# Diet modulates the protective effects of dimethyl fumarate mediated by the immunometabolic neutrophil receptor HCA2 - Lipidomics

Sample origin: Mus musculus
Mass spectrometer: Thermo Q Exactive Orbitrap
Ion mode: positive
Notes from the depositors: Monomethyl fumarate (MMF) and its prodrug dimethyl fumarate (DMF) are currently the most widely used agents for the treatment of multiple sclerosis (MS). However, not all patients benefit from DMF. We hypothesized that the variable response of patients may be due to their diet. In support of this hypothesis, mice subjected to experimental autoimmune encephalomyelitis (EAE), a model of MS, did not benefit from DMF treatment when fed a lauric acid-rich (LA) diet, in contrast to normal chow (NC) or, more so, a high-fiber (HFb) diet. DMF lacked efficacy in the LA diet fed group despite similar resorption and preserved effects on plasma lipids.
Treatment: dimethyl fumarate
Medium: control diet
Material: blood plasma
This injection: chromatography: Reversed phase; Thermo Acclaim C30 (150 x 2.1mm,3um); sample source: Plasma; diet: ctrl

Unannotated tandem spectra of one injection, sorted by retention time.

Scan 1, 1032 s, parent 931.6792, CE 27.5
91.950	999
279.712	335
422.517	299
598.025	300
931.679	809

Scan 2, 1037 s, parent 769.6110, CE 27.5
56.946	40
61.895	43
76.049	51
91.948	107
91.954	138
184.075	55
320.820	50
456.244	47
769.614	999

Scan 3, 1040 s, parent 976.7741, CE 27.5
67.946	169
91.953	788
219.175	360
244.247	194
322.222	240
405.993	219
438.977	197
448.954	185
617.589	999

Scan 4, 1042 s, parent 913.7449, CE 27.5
67.054	59
73.076	59
81.070	54
91.949	145
91.955	92
147.115	52
337.236	129
339.250	115
401.792	70
475.937	63
633.506	146
657.504	148
889.262	64
913.750	999

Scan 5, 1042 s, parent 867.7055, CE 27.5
81.070	150
91.953	404
184.074	651
187.229	136
191.833	129
277.217	357
319.912	142
382.105	133
398.317	141
517.933	155
571.146	178
611.469	164
639.293	185
867.706	999

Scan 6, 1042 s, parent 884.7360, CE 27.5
91.952	999
95.086	415
184.074	750
464.277	254
540.936	300
573.494	285

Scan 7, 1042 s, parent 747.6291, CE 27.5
57.950	223
70.904	318
91.949	999
233.118	366
391.775	380
487.856	311

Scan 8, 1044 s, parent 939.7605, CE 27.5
91.948	117
91.954	110
136.836	43
337.235	68
339.253	138
484.261	62
657.506	183
659.526	76
791.830	61
939.764	999

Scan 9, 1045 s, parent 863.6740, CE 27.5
91.948	486
91.954	999
117.032	267
229.140	300
244.893	250
256.221	256
289.178	573
373.303	298
863.672	878

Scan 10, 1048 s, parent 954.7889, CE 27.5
91.950	999
91.955	286
141.896	333
179.016	332
183.131	330
391.226	294
938.281	370

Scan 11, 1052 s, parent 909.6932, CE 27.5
91.949	999
91.955	692
120.037	396
148.991	370
233.242	476
519.324	432
556.852	473
575.014	518
899.622	472

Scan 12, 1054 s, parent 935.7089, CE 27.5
68.010	274
72.101	294
88.008	301
91.951	999
527.195	372
684.615	430
935.716	702

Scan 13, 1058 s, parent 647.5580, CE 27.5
60.246	100
62.557	107
71.811	119
86.393	105
91.950	421
140.645	112
647.561	999

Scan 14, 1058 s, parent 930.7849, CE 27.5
70.890	246
91.951	999
279.731	287
383.189	303
779.746	316
901.784	339

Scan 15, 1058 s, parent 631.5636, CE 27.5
91.949	429
91.955	283
273.914	132
631.568	999

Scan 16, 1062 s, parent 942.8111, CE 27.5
91.950	999
220.133	244
478.041	253
541.150	223
574.370	258

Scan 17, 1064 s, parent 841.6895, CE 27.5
87.713	203
91.951	999
93.506	246
102.331	210
841.686	675

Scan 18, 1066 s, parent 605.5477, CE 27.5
91.953	78
153.167	21
460.159	20
597.467	28
605.549	999

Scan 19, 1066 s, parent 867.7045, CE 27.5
91.948	158
91.954	243
213.041	110
233.980	89
291.193	138
585.451	190
867.707	999

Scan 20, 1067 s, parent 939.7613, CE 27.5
75.923	54
91.950	263
129.023	56
184.075	112
291.923	71
337.235	250
655.489	161
659.530	95
662.448	78
665.933	77
737.250	81
802.678	79
939.769	999

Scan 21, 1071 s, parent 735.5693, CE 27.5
56.004	120
91.948	437
91.954	382
109.122	160
149.064	133
168.862	136
202.248	185
351.929	144
367.225	999
428.711	166
685.281	182
735.572	839

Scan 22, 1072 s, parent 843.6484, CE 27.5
70.904	106
91.950	489
91.956	203
136.883	122
184.074	999
238.975	124
472.228	132
505.947	134
529.126	159
562.540	136
594.945	125
722.684	181
780.424	148
843.653	476

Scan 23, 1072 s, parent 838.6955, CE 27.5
67.055	426
81.070	637
86.097	289
91.952	999
95.086	681
109.101	320
121.101	664
184.074	532
197.848	274
211.082	306
226.951	379
322.050	320
704.822	369

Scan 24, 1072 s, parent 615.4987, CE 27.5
60.019	391
91.948	967
91.954	999
95.086	455
121.102	648
228.818	482
264.269	497
365.952	532
544.301	485
580.195	485

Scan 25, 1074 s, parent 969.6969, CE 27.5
91.949	507
91.955	532
396.431	320
553.401	286
768.366	318
969.705	999

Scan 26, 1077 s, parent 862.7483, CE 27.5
91.877	294
91.949	999
95.086	278
122.906	305
123.034	311
164.967	336
243.989	382
257.968	362
474.974	364
632.268	360

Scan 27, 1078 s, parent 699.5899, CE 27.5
78.927	305
91.953	998
116.012	346
146.990	274
160.090	353
282.173	393
422.212	368
699.587	999

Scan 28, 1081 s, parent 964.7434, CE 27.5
67.054	414
81.070	554
91.949	999
94.052	383
95.086	510
105.070	377
121.102	374
133.101	373
268.964	338
317.210	919
318.211	405
576.746	362
651.928	386
703.423	347

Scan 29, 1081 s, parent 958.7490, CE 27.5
67.055	471
69.070	370
81.070	539
90.977	395
91.054	431
91.949	999
93.070	422
95.086	517
109.101	357
121.101	289
226.951	382
500.771	320
511.275	334
647.505	716

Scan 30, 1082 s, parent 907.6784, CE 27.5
89.872	280
91.953	999
179.058	281
184.075	335
464.049	290
510.266	353
656.494	321

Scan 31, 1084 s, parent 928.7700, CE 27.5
91.948	999
91.954	902
133.138	438
177.025	481
184.074	463
490.422	465
735.745	534

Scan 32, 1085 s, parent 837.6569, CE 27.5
85.063	39
91.949	164
218.958	44
502.981	58
528.769	59
837.662	999

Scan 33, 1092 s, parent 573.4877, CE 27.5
67.055	486
71.086	377
81.071	754
83.086	527
91.954	703
95.086	999
109.102	535
121.102	533
123.117	395
149.133	379
211.244	373
379.901	340
406.123	372
573.495	702

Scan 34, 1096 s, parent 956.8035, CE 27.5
91.949	755
91.954	999
274.845	551
748.639	556

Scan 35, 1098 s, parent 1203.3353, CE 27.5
91.058	548
91.948	418
91.954	681
167.057	599
225.045	858
239.096	575
299.064	999
300.066	437
355.073	479
359.030	943
360.032	671
409.349	309
912.792	323
1172.951	301

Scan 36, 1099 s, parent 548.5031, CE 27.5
90.893	331
91.949	999
104.121	329
110.092	350
153.819	383
199.044	357
396.399	356
472.305	384

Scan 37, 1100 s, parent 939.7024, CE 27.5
91.952	289
97.063	76
317.210	999
385.341	80
411.828	90
635.465	121
650.800	97
659.458	99
925.920	96
939.708	629

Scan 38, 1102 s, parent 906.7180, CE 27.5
81.070	656
89.873	460
91.948	971
91.954	999
147.876	404
172.090	415
176.146	407
184.074	617
186.902	428
226.951	665
273.187	533
498.091	499
545.926	470
657.727	560

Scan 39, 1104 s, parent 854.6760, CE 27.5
60.056	761
60.081	250
91.950	999
99.088	281
334.784	314

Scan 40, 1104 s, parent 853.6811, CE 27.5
91.949	999
91.955	495
102.056	254
123.967	304

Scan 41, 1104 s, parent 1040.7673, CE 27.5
87.963	302
91.055	366
91.954	999
105.070	328
140.096	274
160.863	283
184.074	439
284.082	296
308.295	486
371.320	332
591.069	335
627.216	345
993.648	355

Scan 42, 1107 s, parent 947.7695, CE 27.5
81.070	101
83.868	96
91.952	545
149.171	104
169.822	100
209.897	110
319.227	109
420.851	116
483.227	109
947.771	999

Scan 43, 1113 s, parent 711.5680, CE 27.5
91.953	999
222.942	334
230.770	369
248.819	271
255.061	270
300.203	292
695.929	333
711.562	387

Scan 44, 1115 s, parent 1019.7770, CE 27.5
81.070	282
91.055	340
91.949	999
91.955	646
119.087	294
474.810	343
557.912	310
711.831	365
777.721	376
841.137	354

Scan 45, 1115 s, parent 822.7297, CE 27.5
91.950	576
91.955	229
114.917	164
157.097	171
209.037	197
261.881	187
311.859	200
389.949	232
542.492	275
720.612	247
822.740	999

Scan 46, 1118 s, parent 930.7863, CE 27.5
91.951	999
187.157	201
430.061	238
719.702	290
847.943	220

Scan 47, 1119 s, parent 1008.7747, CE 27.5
91.910	283
91.952	999
109.932	293
121.880	340
252.104	345
343.938	284
357.766	321
374.724	303
742.645	367
1008.760	379

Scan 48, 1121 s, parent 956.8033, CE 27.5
73.981	170
91.951	999
175.079	226
598.446	215

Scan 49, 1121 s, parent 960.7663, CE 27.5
91.949	999
91.955	938
109.102	544
163.041	341
179.033	365
264.783	423
337.278	380
476.500	396
551.465	393
649.525	685

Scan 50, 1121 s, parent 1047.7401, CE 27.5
78.920	171
85.128	189
91.951	999
94.005	183
102.502	177
193.396	173
207.639	178
230.504	192

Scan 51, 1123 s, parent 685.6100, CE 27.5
91.953	763
108.855	160
110.029	175
172.914	213
231.209	184
317.210	999
329.664	215
424.118	180
514.500	202
646.586	223

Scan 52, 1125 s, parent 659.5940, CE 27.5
91.954	180
92.072	56
227.157	62
307.272	58
659.597	999

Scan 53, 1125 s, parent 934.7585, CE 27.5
91.954	999
188.937	301
236.286	404
335.688	456
543.721	365
683.178	397

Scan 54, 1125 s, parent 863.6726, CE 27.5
91.952	251
146.995	96
285.179	105
289.178	999
316.173	99
357.815	125
426.032	101
468.144	109
516.512	99
597.484	115
607.433	122
863.678	707

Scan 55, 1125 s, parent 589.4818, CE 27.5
50.909	255
71.077	333
91.953	999
117.120	308
124.142	306
241.871	351
391.401	352
398.811	373
554.712	485

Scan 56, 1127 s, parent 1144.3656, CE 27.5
91.953	999
237.508	230
239.096	361
422.333	219

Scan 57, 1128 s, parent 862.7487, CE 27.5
83.079	344
91.948	724
91.955	999
95.086	649
254.994	407
360.078	398
551.503	387
589.483	495
612.859	448

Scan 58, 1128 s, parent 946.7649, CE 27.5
67.055	592
79.054	610
81.070	926
91.954	971
93.070	644
95.086	999
96.089	405
121.102	554
123.117	469
135.118	439
142.076	373
144.853	430
186.021	373
669.483	524

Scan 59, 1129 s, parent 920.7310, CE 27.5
91.950	190
107.077	45
177.157	41
182.860	46
226.953	53
267.082	42
300.290	52
317.209	174
318.213	99
319.226	65
570.082	45
637.480	86
638.487	211
920.742	999

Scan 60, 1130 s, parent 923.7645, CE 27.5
81.070	108
83.086	74
84.888	65
91.948	156
91.954	126
97.101	71
184.073	65
321.242	158
487.684	68
625.508	78
639.490	91
641.510	205
923.770	999

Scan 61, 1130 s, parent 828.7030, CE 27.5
91.948	770
91.954	999
112.042	338
117.857	380
181.195	428
200.192	475
364.037	411
382.665	417
476.075	417
599.499	453
607.289	467
636.654	466
761.826	480

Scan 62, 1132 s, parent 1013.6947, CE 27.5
91.953	999
112.082	220
405.114	229
563.819	234

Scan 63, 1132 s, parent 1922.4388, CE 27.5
351.230	96
500.982	56
619.469	68
643.476	83
645.485	60
647.505	126
669.486	567
670.495	138
717.490	102
838.814	55
947.709	674
948.718	254
997.725	999
998.734	460

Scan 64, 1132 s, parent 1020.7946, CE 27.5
81.070	324
91.951	999
116.024	303
132.089	302
155.161	240
201.033	290
426.296	327
559.554	371
583.535	287
649.136	326

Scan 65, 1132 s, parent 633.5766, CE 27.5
75.026	41
81.990	31
91.949	117
93.037	38
469.337	36
566.584	40
633.579	999

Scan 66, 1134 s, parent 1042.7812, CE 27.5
79.055	851
81.070	644
91.055	999
91.954	919
93.070	463
95.086	621
107.086	484
117.071	549
119.086	724
131.086	966
133.102	364
173.134	355
184.075	536
189.938	349

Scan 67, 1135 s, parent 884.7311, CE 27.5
67.054	389
81.070	559
91.948	999
91.955	636
95.086	351
121.102	359
184.073	402
216.246	289
279.147	290
430.003	319
601.516	821

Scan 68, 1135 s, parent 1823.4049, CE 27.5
135.674	162
163.415	173
166.282	150
182.836	177
219.568	203
231.451	217
431.359	232
897.709	741
898.705	360
947.714	999
948.727	345

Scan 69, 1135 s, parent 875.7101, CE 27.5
81.070	880
91.948	586
91.953	851
95.086	999
108.118	637
121.103	571
125.927	473
175.149	575
199.138	494
251.003	442
314.286	549
649.530	553
685.731	553
755.640	589

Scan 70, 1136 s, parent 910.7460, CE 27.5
81.070	254
91.949	999
95.086	308
105.861	280
123.117	305
206.021	292
575.507	341
736.069	286

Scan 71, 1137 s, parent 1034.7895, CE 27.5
91.951	999
547.481	203
621.946	229
739.372	220

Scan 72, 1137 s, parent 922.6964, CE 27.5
81.070	262
91.954	819
181.128	241
184.075	243
226.952	249
319.224	982
320.227	293
639.494	484
640.499	999

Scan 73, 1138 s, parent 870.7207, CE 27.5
91.951	457
114.838	152
184.074	332
306.066	159
319.222	199
319.895	159
451.083	178
613.478	212
614.488	206
870.726	999

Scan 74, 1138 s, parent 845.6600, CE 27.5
70.996	538
139.177	607
184.074	999
188.778	613
206.149	598
314.329	604
331.192	631
357.754	646
461.106	690
465.026	692

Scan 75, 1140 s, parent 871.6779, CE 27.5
81.070	144
91.948	132
91.954	142
95.086	102
109.102	106
111.020	73
121.102	81
184.074	102
469.538	69
547.474	77
591.434	165
593.455	86
621.481	81
871.683	999

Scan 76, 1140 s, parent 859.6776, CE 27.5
91.953	647
184.074	999
559.475	199
577.370	210
579.435	202
859.679	747

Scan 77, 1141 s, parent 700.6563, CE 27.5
91.949	151
91.954	259
175.058	118
261.207	120
366.656	137
394.172	122
631.124	132
700.660	999

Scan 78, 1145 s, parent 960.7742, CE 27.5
91.949	651
91.954	999
170.156	423
222.927	450
763.999	522

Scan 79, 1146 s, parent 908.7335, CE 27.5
91.950	999
95.086	251
147.120	213
184.074	311
216.088	243
257.046	233
273.186	568
883.221	261
893.913	326
908.736	321

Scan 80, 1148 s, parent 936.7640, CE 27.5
66.974	365
67.055	411
69.070	433
81.070	633
83.086	384
91.948	879
91.954	939
93.071	492
95.086	653
109.101	477
121.102	708
339.292	999
425.363	452
625.518	907

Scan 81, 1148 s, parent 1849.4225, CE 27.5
127.197	101
170.261	112
593.103	163
617.458	179
645.485	208
897.712	418
973.739	999
974.742	440

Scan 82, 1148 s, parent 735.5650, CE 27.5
55.028	49
75.944	50
91.953	444
124.889	60
124.901	54
125.083	54
277.209	67
367.226	999
654.648	66
675.482	73
735.574	494

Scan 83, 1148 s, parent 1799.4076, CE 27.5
225.586	231
388.217	277
477.330	276
502.127	296
634.835	297
693.049	320
897.707	493
898.718	367
923.719	558
973.732	999
974.735	767
1040.207	329
1169.241	394
1502.703	380

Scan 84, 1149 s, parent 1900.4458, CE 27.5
133.785	395
150.457	360
165.756	409
218.109	501
303.547	514
336.089	581
670.495	977
973.731	999
1223.271	726
1744.781	754
1839.839	807

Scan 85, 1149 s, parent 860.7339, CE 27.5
62.930	176
67.084	212
71.086	338
91.954	770
184.074	999
332.799	244
537.685	223
545.738	230
582.761	233

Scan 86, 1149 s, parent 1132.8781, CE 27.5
78.913	32
86.097	59
91.949	117
184.074	999
190.029	34
495.396	38
602.756	38
748.997	41

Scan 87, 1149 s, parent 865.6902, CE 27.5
91.948	253
91.954	470
116.012	125
152.908	145
272.957	135
273.185	271
350.300	130
384.790	149
459.064	146
490.762	130
507.821	148
552.502	159
592.505	157
865.688	999

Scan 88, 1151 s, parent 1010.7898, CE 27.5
81.266	179
88.376	207
91.950	999
204.936	229
538.967	260

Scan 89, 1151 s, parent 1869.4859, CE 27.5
131.086	634
181.616	479
184.504	505
203.178	548
212.547	514
316.414	690
337.274	999
349.543	665
376.613	715
514.380	987
582.831	891
623.513	974

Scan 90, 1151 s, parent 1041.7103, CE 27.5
74.935	85
91.950	237
197.229	87
233.736	93
359.120	96
645.485	244
647.513	108
669.488	329
973.727	999

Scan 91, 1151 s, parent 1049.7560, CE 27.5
91.952	999
165.197	190
176.994	201
491.827	192
501.040	220
721.522	356
794.166	252
1049.761	892
